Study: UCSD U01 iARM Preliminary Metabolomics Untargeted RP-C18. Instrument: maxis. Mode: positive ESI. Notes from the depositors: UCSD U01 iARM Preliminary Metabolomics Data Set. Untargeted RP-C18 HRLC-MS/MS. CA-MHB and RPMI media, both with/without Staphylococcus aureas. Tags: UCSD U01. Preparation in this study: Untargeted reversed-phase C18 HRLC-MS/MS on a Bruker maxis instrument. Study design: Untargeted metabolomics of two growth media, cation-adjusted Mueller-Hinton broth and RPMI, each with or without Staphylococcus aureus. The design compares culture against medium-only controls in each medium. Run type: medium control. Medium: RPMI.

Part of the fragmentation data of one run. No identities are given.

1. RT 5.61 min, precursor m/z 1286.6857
342.178 | 166
344.182 | 246
427.268 | 168
455.263 | 286
472.240 | 263
583.323 | 706
584.327 | 345
666.354 | 125
781.453 | 153
907.492 | 145
908.490 | 113
926.501 | 999
927.502 | 316
928.495 | 130

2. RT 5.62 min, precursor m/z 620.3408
230.114 | 78
289.942 | 69
291.937 | 76
331.952 | 115
351.956 | 79
393.969 | 173
413.976 | 160
415.971 | 172
455.985 | 148
475.991 | 228
477.988 | 320
540.005 | 999
541.009 | 71
558.013 | 300

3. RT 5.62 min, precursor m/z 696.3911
138.128 | 274
200.139 | 508
211.139 | 219
217.134 | 228
229.155 | 208
245.114 | 999
285.194 | 473
313.192 | 365
314.186 | 212
360.190 | 337
383.225 | 303
427.264 | 201
473.271 | 233
584.326 | 238

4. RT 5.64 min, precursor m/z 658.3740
169.133 | 166
183.149 | 184
211.143 | 176
217.132 | 242
226.121 | 149
244.129 | 231
245.112 | 999
308.196 | 207
356.144 | 160
472.291 | 148
583.322 | 330
584.321 | 220
638.352 | 142
650.388 | 231

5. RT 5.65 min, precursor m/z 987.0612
245.113 | 999
246.114 | 160
337.219 | 148
342.181 | 105
355.159 | 94
455.260 | 160
472.292 | 96
583.321 | 227
682.393 | 85
751.439 | 73
827.424 | 280
828.435 | 117
984.477 | 170
985.485 | 334

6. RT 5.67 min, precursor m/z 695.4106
138.128 | 944
139.131 | 145
155.083 | 158
188.144 | 148
229.155 | 371
245.115 | 150
285.195 | 999
286.178 | 180
286.198 | 208
313.192 | 370
383.227 | 489
473.270 | 173
598.364 | 127
695.410 | 715

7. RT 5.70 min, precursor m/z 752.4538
197.125 | 523
227.102 | 348
230.112 | 336
244.133 | 436
245.113 | 586
246.106 | 303
265.190 | 416
283.200 | 548
311.195 | 999
312.192 | 436
326.203 | 380
424.277 | 949
425.283 | 418
455.264 | 313

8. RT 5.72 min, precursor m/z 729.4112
120.080 | 453
183.152 | 295
199.107 | 568
200.140 | 999
227.101 | 459
228.135 | 278
245.127 | 668
342.181 | 310
344.180 | 655
345.183 | 448
409.237 | 266
455.263 | 513
583.324 | 614
638.349 | 484

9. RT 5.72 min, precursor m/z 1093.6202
199.109 | 144
227.101 | 200
342.178 | 166
344.181 | 999
345.182 | 231
454.225 | 112
455.263 | 120
472.234 | 139
473.242 | 165
583.321 | 220
584.318 | 120
865.473 | 110
926.498 | 417
927.501 | 296

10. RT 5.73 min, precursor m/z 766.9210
169.133 | 539
195.108 | 323
197.127 | 339
199.109 | 280
227.102 | 438
342.181 | 329
344.180 | 840
381.213 | 353
409.207 | 999
410.209 | 343
480.281 | 317
508.274 | 622
583.321 | 831
584.322 | 296

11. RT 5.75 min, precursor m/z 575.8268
120.082 | 879
197.165 | 674
199.106 | 741
217.135 | 475
225.158 | 517
227.102 | 715
229.118 | 461
245.121 | 545
342.181 | 754
343.184 | 442
344.180 | 827
427.269 | 589
455.262 | 999
472.290 | 399

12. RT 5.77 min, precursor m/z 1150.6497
225.159 | 190
342.179 | 128
344.181 | 154
455.264 | 316
472.239 | 147
555.325 | 150
583.322 | 999
584.325 | 241
807.475 | 352
808.475 | 206
926.499 | 877
927.499 | 447
928.501 | 125
1150.650 | 308

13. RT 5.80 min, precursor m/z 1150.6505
225.160 | 143
342.180 | 177
344.179 | 129
455.264 | 401
456.267 | 158
472.236 | 218
583.323 | 999
584.325 | 320
807.475 | 242
808.475 | 188
926.496 | 753
927.500 | 385
928.504 | 154
1150.650 | 284

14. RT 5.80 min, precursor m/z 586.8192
98.099 | 232
140.144 | 274
155.082 | 238
183.148 | 211
197.165 | 567
213.087 | 177
217.133 | 237
230.113 | 999
303.205 | 506
331.199 | 443
332.200 | 179
337.222 | 174
338.225 | 182
474.745 | 202

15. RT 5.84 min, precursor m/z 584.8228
140.142 | 442
155.083 | 353
183.149 | 199
204.139 | 225
213.085 | 253
217.134 | 202
230.114 | 999
231.114 | 222
245.124 | 291
303.206 | 782
304.208 | 228
331.200 | 988
337.224 | 235
399.200 | 158

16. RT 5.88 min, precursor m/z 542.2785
136.074 | 201
138.128 | 999
154.159 | 212
183.149 | 203
188.145 | 298
229.152 | 283
283.201 | 293
284.158 | 132
284.206 | 107
285.195 | 863
286.199 | 160
311.197 | 249
313.190 | 247
444.283 | 168

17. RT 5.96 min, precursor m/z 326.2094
168.082 | 210
169.084 | 183
170.098 | 149
178.157 | 114
210.125 | 331
212.143 | 914
214.146 | 110
223.156 | 88
274.025 | 84
282.151 | 340
283.149 | 110
304.015 | 87
324.193 | 473
326.209 | 999

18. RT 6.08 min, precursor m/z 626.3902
183.149 | 50
263.138 | 236
269.936 | 47
333.946 | 47
360.190 | 261
361.191 | 60
395.970 | 50
456.987 | 55
477.005 | 103
478.986 | 72
541.009 | 110
542.001 | 69
623.031 | 999
624.032 | 450

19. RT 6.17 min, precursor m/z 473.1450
103.032 | 106
110.058 | 88
122.879 | 88
162.102 | 94
175.115 | 88
188.141 | 123
205.023 | 102
208.136 | 110
221.210 | 89
272.149 | 97
409.173 | 514
417.078 | 253
427.179 | 118
473.144 | 999

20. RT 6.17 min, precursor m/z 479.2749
120.082 | 389
127.087 | 199
140.144 | 977
141.146 | 217
155.080 | 287
204.138 | 526
217.132 | 440
229.154 | 640
245.127 | 343
247.136 | 252
303.206 | 999
304.207 | 436
331.199 | 565
332.206 | 248

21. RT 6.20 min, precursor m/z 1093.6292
245.112 | 155
267.207 | 308
342.178 | 173
455.264 | 242
555.327 | 121
583.322 | 999
584.324 | 310
721.460 | 121
827.428 | 908
828.432 | 593
829.435 | 179
849.519 | 331
850.522 | 233
1093.630 | 336

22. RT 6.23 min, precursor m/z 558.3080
140.143 | 999
154.161 | 229
199.088 | 157
207.157 | 172
239.212 | 711
240.218 | 308
245.117 | 178
253.222 | 182
263.170 | 168
296.989 | 163
340.890 | 185
405.204 | 185
449.241 | 295
514.725 | 168

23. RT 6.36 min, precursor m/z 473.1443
129.076 | 49
164.108 | 32
181.024 | 57
188.148 | 39
256.212 | 32
269.901 | 29
278.930 | 49
307.217 | 30
352.763 | 38
409.173 | 999
410.177 | 317
417.074 | 41
427.184 | 31
473.146 | 821

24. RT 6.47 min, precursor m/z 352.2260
105.065 | 173
107.050 | 130
144.076 | 122
157.097 | 120
173.069 | 122
176.116 | 124
204.174 | 698
207.091 | 115
215.167 | 114
216.083 | 114
253.230 | 120
297.997 | 147
310.136 | 129
352.226 | 999

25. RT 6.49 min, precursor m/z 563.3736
184.114 | 37
192.146 | 32
195.142 | 33
258.163 | 34
333.952 | 33
337.072 | 33
338.044 | 35
374.758 | 38
387.303 | 36
402.308 | 35
433.265 | 35
472.442 | 37
540.189 | 37
563.374 | 999

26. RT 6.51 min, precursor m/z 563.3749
148.108 | 40
217.131 | 51
219.198 | 44
245.120 | 65
246.125 | 42
265.134 | 43
284.764 | 41
346.813 | 45
393.816 | 43
427.261 | 40
436.394 | 40
451.118 | 47
512.958 | 43
563.375 | 999

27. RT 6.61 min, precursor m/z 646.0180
129.101 | 129
190.123 | 122
224.971 | 115
231.104 | 117
244.213 | 136
256.935 | 114
311.205 | 119
338.922 | 112
381.096 | 114
404.088 | 122
406.257 | 112
451.291 | 114
581.896 | 129
644.008 | 999

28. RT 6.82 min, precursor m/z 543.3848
99.985 | 77
102.057 | 102
129.074 | 80
175.038 | 78
275.125 | 76
283.186 | 999
284.194 | 115
284.244 | 134
287.209 | 70
325.727 | 81
351.209 | 127
437.193 | 114
455.079 | 77
477.285 | 71

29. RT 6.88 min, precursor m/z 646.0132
143.045 | 110
183.114 | 105
199.109 | 119
202.038 | 110
210.907 | 112
269.206 | 105
344.177 | 130
442.332 | 112
463.321 | 130
486.271 | 120
547.314 | 112
583.338 | 107
603.011 | 125
644.013 | 999

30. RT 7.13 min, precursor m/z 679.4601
149.104 | 84
157.120 | 67
164.929 | 103
175.031 | 81
215.137 | 72
224.132 | 68
309.842 | 68
357.148 | 81
404.996 | 73
434.992 | 93
437.189 | 82
576.977 | 70
598.792 | 75
679.457 | 999

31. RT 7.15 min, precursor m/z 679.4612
129.074 | 58
265.138 | 56
360.284 | 59
402.803 | 50
465.155 | 55
476.894 | 59
523.953 | 57
562.991 | 50
621.179 | 52
622.052 | 55
624.245 | 50
655.841 | 58
662.983 | 50
679.463 | 999

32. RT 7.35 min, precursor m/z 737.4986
86.101 | 59
112.087 | 55
125.945 | 62
152.065 | 62
202.123 | 74
235.099 | 57
243.112 | 59
244.207 | 63
338.110 | 55
422.815 | 63
437.192 | 107
504.846 | 61
622.044 | 55
737.502 | 999

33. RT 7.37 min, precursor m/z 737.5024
142.950 | 50
194.022 | 42
263.028 | 42
283.842 | 42
337.102 | 41
367.661 | 42
418.379 | 40
440.236 | 43
462.189 | 45
601.012 | 42
675.485 | 41
681.094 | 41
696.263 | 45
737.501 | 999

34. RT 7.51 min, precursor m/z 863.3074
165.924 | 48
242.284 | 661
243.287 | 88
253.037 | 47
286.044 | 51
340.153 | 55
371.161 | 83
398.227 | 52
532.185 | 58
622.028 | 999
622.107 | 76
623.031 | 180
624.056 | 76
641.836 | 63

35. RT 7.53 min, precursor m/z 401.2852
115.054 | 101
137.074 | 110
145.008 | 110
175.107 | 107
182.056 | 104
187.112 | 115
187.150 | 101
254.925 | 102
309.940 | 110
355.126 | 109
378.264 | 113
384.339 | 104
399.310 | 131
401.285 | 999

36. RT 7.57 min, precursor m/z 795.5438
117.093 | 75
133.089 | 65
151.125 | 64
168.112 | 73
307.150 | 75
319.270 | 64
328.042 | 65
445.260 | 64
579.291 | 62
595.120 | 65
632.567 | 63
662.359 | 62
755.973 | 65
795.542 | 999

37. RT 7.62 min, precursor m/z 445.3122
101.060 | 130
119.085 | 137
133.070 | 128
166.122 | 133
198.127 | 126
198.940 | 117
226.911 | 124
234.215 | 131
275.168 | 130
313.235 | 119
314.119 | 119
427.311 | 121
442.389 | 192
445.312 | 999

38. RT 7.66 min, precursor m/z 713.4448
101.024 | 28
163.109 | 21
176.066 | 27
260.202 | 24
264.055 | 25
291.228 | 21
423.150 | 25
437.783 | 25
458.167 | 20
524.190 | 23
525.410 | 23
601.008 | 23
711.701 | 21
713.445 | 999

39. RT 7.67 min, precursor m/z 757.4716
120.083 | 114
177.038 | 116
226.953 | 107
243.180 | 110
278.221 | 110
279.226 | 105
344.179 | 114
344.305 | 109
351.233 | 121
361.236 | 165
375.031 | 109
406.762 | 130
645.962 | 121
757.470 | 999

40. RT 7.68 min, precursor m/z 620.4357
133.087 | 92
233.189 | 118
269.937 | 84
277.214 | 158
331.954 | 122
393.971 | 276
413.976 | 195
415.970 | 119
455.986 | 231
475.989 | 142
477.988 | 414
540.006 | 999
541.008 | 136
558.017 | 379

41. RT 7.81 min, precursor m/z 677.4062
133.086 | 66
149.094 | 56
166.926 | 53
177.117 | 53
198.861 | 54
210.005 | 63
214.104 | 55
229.078 | 56
341.176 | 54
360.209 | 63
540.994 | 58
631.394 | 170
639.295 | 59
677.409 | 999

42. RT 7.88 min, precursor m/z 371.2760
62.946 | 105
91.060 | 93
126.088 | 102
140.107 | 93
145.013 | 100
147.118 | 115
164.965 | 96
174.101 | 93
231.198 | 102
235.190 | 97
324.321 | 317
327.229 | 132
369.256 | 174
371.272 | 999

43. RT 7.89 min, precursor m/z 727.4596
87.045 | 9
184.073 | 7
247.204 | 9
249.212 | 8
273.218 | 7
291.225 | 19
292.235 | 9
551.501 | 9
552.499 | 12
706.475 | 8
724.506 | 7
725.519 | 10
725.936 | 10
727.460 | 999

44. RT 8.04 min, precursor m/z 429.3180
147.082 | 48
156.995 | 49
203.088 | 62
226.952 | 48
296.178 | 50
311.312 | 57
343.851 | 57
375.158 | 52
380.384 | 153
381.389 | 170
391.025 | 49
426.404 | 49
427.385 | 69
429.316 | 999

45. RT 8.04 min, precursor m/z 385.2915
63.996 | 78
113.042 | 85
156.102 | 91
165.126 | 91
173.082 | 103
179.104 | 95
215.059 | 100
256.203 | 132
266.162 | 85
270.277 | 77
324.284 | 91
383.113 | 78
383.264 | 91
385.291 | 999

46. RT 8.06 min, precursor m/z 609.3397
122.034 | 28
124.080 | 29
167.073 | 29
171.069 | 28
197.124 | 31
226.181 | 29
264.866 | 28
321.283 | 36
378.338 | 30
392.323 | 28
576.195 | 29
607.321 | 32
607.403 | 32
609.339 | 999

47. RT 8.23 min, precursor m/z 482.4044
133.086 | 194
177.112 | 134
195.120 | 159
207.032 | 209
223.064 | 721
224.063 | 174
225.043 | 694
226.042 | 142
227.034 | 137
281.052 | 155
285.005 | 128
299.059 | 999
300.062 | 282
301.058 | 165

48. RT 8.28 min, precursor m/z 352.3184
97.104 | 699
101.100 | 999
109.103 | 979
119.061 | 669
121.102 | 809
135.119 | 719
142.973 | 659
151.091 | 609
161.968 | 679
164.982 | 719
167.111 | 729
205.119 | 639
267.217 | 729
300.280 | 639

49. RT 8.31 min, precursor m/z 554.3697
87.037 | 114
89.061 | 127
109.101 | 117
117.089 | 108
133.089 | 105
215.062 | 108
225.070 | 106
228.134 | 135
278.821 | 105
291.995 | 112
389.247 | 236
551.635 | 135
552.176 | 103
554.372 | 999

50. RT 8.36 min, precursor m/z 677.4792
140.149 | 18
200.856 | 24
204.135 | 19
307.934 | 18
346.247 | 19
391.174 | 18
399.374 | 18
456.171 | 21
457.185 | 19
635.420 | 20
647.700 | 18
674.340 | 22
675.279 | 37
677.480 | 999

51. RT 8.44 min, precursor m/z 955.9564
337.023 | 37
393.084 | 67
525.179 | 120
526.184 | 34
581.242 | 670
582.245 | 210
583.248 | 54
637.304 | 999
638.308 | 410
639.312 | 82

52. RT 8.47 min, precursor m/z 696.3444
163.111 | 104
189.162 | 116
337.026 | 196
393.082 | 111
411.104 | 87
525.181 | 292
581.242 | 999
582.245 | 689
583.254 | 124
637.304 | 529
638.307 | 151
659.288 | 861
677.300 | 87
694.477 | 84

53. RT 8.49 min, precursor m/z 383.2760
79.096 | 96
101.072 | 118
179.155 | 140
180.170 | 88
197.004 | 93
213.012 | 93
219.180 | 101
222.222 | 122
227.073 | 101
324.316 | 112
325.284 | 107
368.073 | 109
381.469 | 101
383.277 | 999

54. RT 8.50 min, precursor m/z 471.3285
112.114 | 78
122.971 | 95
166.100 | 77
230.154 | 80
265.135 | 81
303.015 | 84
354.239 | 80
422.430 | 388
423.438 | 145
424.210 | 78
468.419 | 88
469.444 | 125
469.499 | 78
471.326 | 999

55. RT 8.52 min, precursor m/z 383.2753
95.082 | 94
121.067 | 117
135.115 | 92
159.122 | 146
179.030 | 92
180.990 | 106
189.069 | 92
194.992 | 103
195.089 | 103
283.320 | 100
302.251 | 100
321.134 | 103
381.338 | 143
383.275 | 999

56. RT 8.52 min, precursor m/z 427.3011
84.084 | 82
87.048 | 87
97.101 | 84
143.090 | 104
175.044 | 101
211.115 | 82
240.232 | 84
264.190 | 82
264.223 | 90
299.256 | 99
356.108 | 87
380.285 | 82
425.294 | 118
427.300 | 999

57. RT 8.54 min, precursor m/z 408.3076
94.028 | 254
108.047 | 72
136.072 | 167
150.088 | 184
164.107 | 107
178.121 | 266
192.134 | 75
206.152 | 214
221.176 | 121
236.174 | 79
250.177 | 999
251.181 | 135
266.171 | 225
376.211 | 72

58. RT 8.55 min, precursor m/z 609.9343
94.032 | 406
108.042 | 486
117.090 | 999
291.211 | 379
299.351 | 481
310.307 | 556
327.339 | 834
355.066 | 395
371.243 | 492
371.282 | 411
553.259 | 502
563.376 | 582
607.414 | 801
608.415 | 374

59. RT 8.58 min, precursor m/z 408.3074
94.028 | 180
127.021 | 126
138.052 | 119
150.089 | 230
164.104 | 253
178.122 | 435
192.137 | 209
206.151 | 246
221.173 | 312
236.162 | 148
248.163 | 146
250.177 | 999
266.174 | 135
278.209 | 251

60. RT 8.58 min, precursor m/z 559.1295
55.924 | 59
98.071 | 59
101.056 | 65
115.077 | 66
133.084 | 63
224.057 | 94
301.060 | 79
301.211 | 999
356.067 | 73
357.063 | 107
439.346 | 111
440.343 | 64
557.406 | 94
559.130 | 207

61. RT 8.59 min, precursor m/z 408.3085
94.028 | 202
108.042 | 120
136.074 | 83
150.089 | 188
164.105 | 221
178.120 | 385
192.135 | 239
206.150 | 254
221.174 | 89
236.162 | 123
248.161 | 119
250.178 | 999
251.180 | 176
266.172 | 111

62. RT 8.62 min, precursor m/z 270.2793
80.957 | 68
127.153 | 69
143.138 | 67
144.977 | 57
148.092 | 66
157.025 | 61
171.119 | 58
173.069 | 57
189.116 | 145
230.145 | 68
238.158 | 60
268.173 | 61
268.207 | 59
270.278 | 999

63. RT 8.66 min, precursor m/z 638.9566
115.077 | 532
117.091 | 581
165.034 | 625
173.035 | 307
183.040 | 418
184.889 | 295
233.175 | 438
291.224 | 350
337.021 | 318
353.185 | 999
525.221 | 500
545.364 | 389
581.275 | 707
637.335 | 695

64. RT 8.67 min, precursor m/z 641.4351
119.101 | 75
157.102 | 77
184.891 | 83
291.184 | 66
310.312 | 64
324.818 | 63
337.961 | 63
351.230 | 74
354.183 | 66
477.986 | 63
505.335 | 85
621.420 | 88
638.346 | 64
641.433 | 999

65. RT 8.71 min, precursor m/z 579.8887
87.047 | 999
117.091 | 320
132.103 | 277
203.126 | 691
341.185 | 449
373.863 | 336
381.297 | 328
382.298 | 363
385.237 | 297
457.268 | 340
533.332 | 421
558.680 | 297
559.361 | 870
559.877 | 418

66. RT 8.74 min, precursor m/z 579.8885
87.046 | 999
125.068 | 638
154.085 | 694
175.034 | 647
190.903 | 666
203.119 | 684
211.107 | 629
313.191 | 601
351.264 | 647
433.056 | 712
457.278 | 749
459.288 | 759
498.365 | 629
559.369 | 851

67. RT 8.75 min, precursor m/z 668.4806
115.074 | 307
117.091 | 999
157.121 | 294
175.135 | 458
233.177 | 496
255.156 | 341
273.190 | 266
297.275 | 278
331.215 | 288
371.237 | 373
389.255 | 484
442.372 | 278
487.341 | 395
622.036 | 600

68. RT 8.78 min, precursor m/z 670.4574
100.089 | 42
117.091 | 56
175.131 | 45
176.066 | 51
233.176 | 57
389.254 | 51
390.258 | 44
415.253 | 45
447.285 | 50
555.373 | 37
563.364 | 41
621.435 | 46
622.035 | 62
670.455 | 999

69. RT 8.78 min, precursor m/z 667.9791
117.090 | 807
175.132 | 380
177.112 | 337
233.173 | 466
284.809 | 284
291.217 | 311
389.259 | 999
429.274 | 470
488.320 | 347
535.384 | 294
563.359 | 328
621.437 | 294
622.026 | 704
665.406 | 328

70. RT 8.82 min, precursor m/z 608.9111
87.046 | 999
162.906 | 222
203.127 | 296
204.133 | 208
296.189 | 214
319.210 | 230
417.258 | 268
475.284 | 364
515.319 | 271
533.330 | 266
572.994 | 224
573.353 | 279
588.383 | 545
588.893 | 394

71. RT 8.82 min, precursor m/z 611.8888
87.046 | 168
162.050 | 86
282.279 | 163
310.310 | 118
417.243 | 105
442.319 | 99
531.320 | 91
559.363 | 117
588.387 | 371
588.884 | 197
589.387 | 111
591.375 | 104
609.341 | 264
611.889 | 999

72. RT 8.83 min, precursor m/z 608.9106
87.045 | 671
135.106 | 319
145.088 | 495
162.055 | 305
177.110 | 328
260.854 | 310
282.278 | 402
319.214 | 338
355.072 | 449
442.327 | 999
443.320 | 333
565.368 | 315
588.383 | 680
588.873 | 814

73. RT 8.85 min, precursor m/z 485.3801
101.044 | 159
133.089 | 109
155.071 | 113
184.889 | 386
190.906 | 154
196.157 | 132
201.170 | 113
204.065 | 126
256.238 | 111
425.137 | 128
441.206 | 107
483.303 | 121
483.371 | 119
485.378 | 999

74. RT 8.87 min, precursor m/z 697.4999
117.091 | 999
118.094 | 381
175.135 | 825
186.125 | 230
233.176 | 509
291.217 | 297
311.291 | 427
313.201 | 383
331.212 | 205
389.242 | 228
389.284 | 186
447.288 | 230
487.317 | 316
679.466 | 203

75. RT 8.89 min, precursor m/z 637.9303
87.046 | 999
117.092 | 604
175.132 | 693
203.127 | 757
255.156 | 425
261.168 | 510
310.309 | 506
341.194 | 582
417.242 | 833
475.287 | 978
591.365 | 501
617.399 | 825
618.914 | 459
632.396 | 425

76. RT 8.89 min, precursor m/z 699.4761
81.039 | 42
97.075 | 39
115.075 | 70
117.092 | 87
131.038 | 39
176.137 | 53
233.172 | 59
291.210 | 39
311.293 | 104
312.298 | 48
313.189 | 44
447.297 | 52
563.368 | 35
699.476 | 999

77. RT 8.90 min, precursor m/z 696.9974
99.079 | 381
117.091 | 753
157.101 | 415
159.943 | 263
175.136 | 385
176.135 | 294
215.167 | 310
233.174 | 560
264.142 | 280
311.298 | 999
313.192 | 368
447.289 | 385
505.334 | 317
694.459 | 270

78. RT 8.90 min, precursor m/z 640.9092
87.047 | 278
117.095 | 109
119.094 | 83
203.127 | 147
255.150 | 111
261.165 | 75
311.292 | 94
415.236 | 101
588.887 | 80
617.910 | 135
618.408 | 80
631.390 | 73
638.424 | 76
640.908 | 999

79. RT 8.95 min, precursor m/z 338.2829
95.088 | 68
107.082 | 56
134.097 | 285
160.973 | 63
170.104 | 65
217.093 | 75
256.219 | 68
256.262 | 205
266.190 | 85
267.198 | 90
291.028 | 59
299.176 | 56
336.268 | 132
338.284 | 999

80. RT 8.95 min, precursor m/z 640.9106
88.049 | 338
133.085 | 545
142.138 | 329
177.125 | 312
205.102 | 441
343.119 | 307
351.741 | 329
439.295 | 480
444.255 | 376
474.931 | 325
483.368 | 350
588.380 | 459
617.402 | 441
640.911 | 999

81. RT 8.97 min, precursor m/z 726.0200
88.053 | 213
117.092 | 663
175.134 | 791
233.174 | 999
255.156 | 208
291.223 | 317
313.200 | 376
331.219 | 222
371.243 | 231
389.255 | 203
429.276 | 224
447.292 | 253
545.370 | 319
661.443 | 215

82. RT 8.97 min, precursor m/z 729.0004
87.050 | 30
99.081 | 34
117.092 | 146
175.131 | 120
177.117 | 41
186.123 | 57
215.153 | 39
291.218 | 49
313.198 | 57
429.275 | 34
679.490 | 45
685.424 | 31
727.493 | 66
728.999 | 999

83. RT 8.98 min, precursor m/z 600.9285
99.087 | 393
116.072 | 387
168.046 | 381
177.128 | 676
189.067 | 399
215.165 | 566
295.197 | 629
342.857 | 404
361.361 | 387
371.229 | 525
505.352 | 427
558.013 | 393
598.391 | 959
598.904 | 999

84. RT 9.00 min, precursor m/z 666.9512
87.045 | 999
115.078 | 224
117.091 | 242
145.085 | 256
203.127 | 562
233.171 | 229
261.167 | 175
341.195 | 303
417.246 | 384
531.307 | 245
533.326 | 195
622.025 | 536
646.427 | 778
646.927 | 664

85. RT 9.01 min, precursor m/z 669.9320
87.046 | 81
173.119 | 33
284.813 | 56
341.190 | 68
417.239 | 34
591.369 | 39
592.379 | 31
617.903 | 42
622.029 | 62
631.397 | 33
646.428 | 129
646.934 | 73
647.428 | 50
669.930 | 999

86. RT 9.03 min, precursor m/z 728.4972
97.065 | 36
99.082 | 54
115.078 | 37
157.105 | 37
184.893 | 53
207.060 | 36
215.145 | 35
233.178 | 57
251.125 | 37
371.240 | 36
388.238 | 40
389.240 | 43
447.301 | 40
728.497 | 999

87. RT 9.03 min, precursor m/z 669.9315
87.046 | 93
305.026 | 75
359.197 | 102
398.971 | 75
417.244 | 133
457.277 | 77
601.389 | 83
617.902 | 108
622.026 | 476
623.041 | 100
646.430 | 102
647.434 | 103
667.530 | 98
669.930 | 999

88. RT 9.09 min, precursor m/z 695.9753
87.046 | 999
175.135 | 233
203.129 | 710
204.134 | 216
229.146 | 216
233.174 | 379
341.195 | 210
417.247 | 362
457.279 | 313
531.331 | 218
646.428 | 210
649.422 | 226
675.450 | 647
675.954 | 328

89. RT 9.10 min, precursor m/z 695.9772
87.047 | 999
117.093 | 352
133.087 | 163
145.088 | 189
190.905 | 189
200.126 | 250
203.127 | 228
261.172 | 312
341.191 | 233
418.256 | 239
649.419 | 230
675.448 | 398
675.951 | 276
676.457 | 205

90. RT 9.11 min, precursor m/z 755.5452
115.076 | 189
117.092 | 999
175.136 | 635
215.141 | 327
233.173 | 875
291.216 | 260
313.196 | 318
350.264 | 253
389.250 | 548
447.299 | 375
487.321 | 313
545.359 | 205
561.369 | 214
621.409 | 309

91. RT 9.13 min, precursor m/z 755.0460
117.092 | 999
175.137 | 571
186.127 | 420
215.151 | 278
233.177 | 571
234.178 | 230
255.155 | 295
291.215 | 420
389.247 | 230
447.300 | 234
487.324 | 222
503.336 | 408
561.373 | 217
563.384 | 228
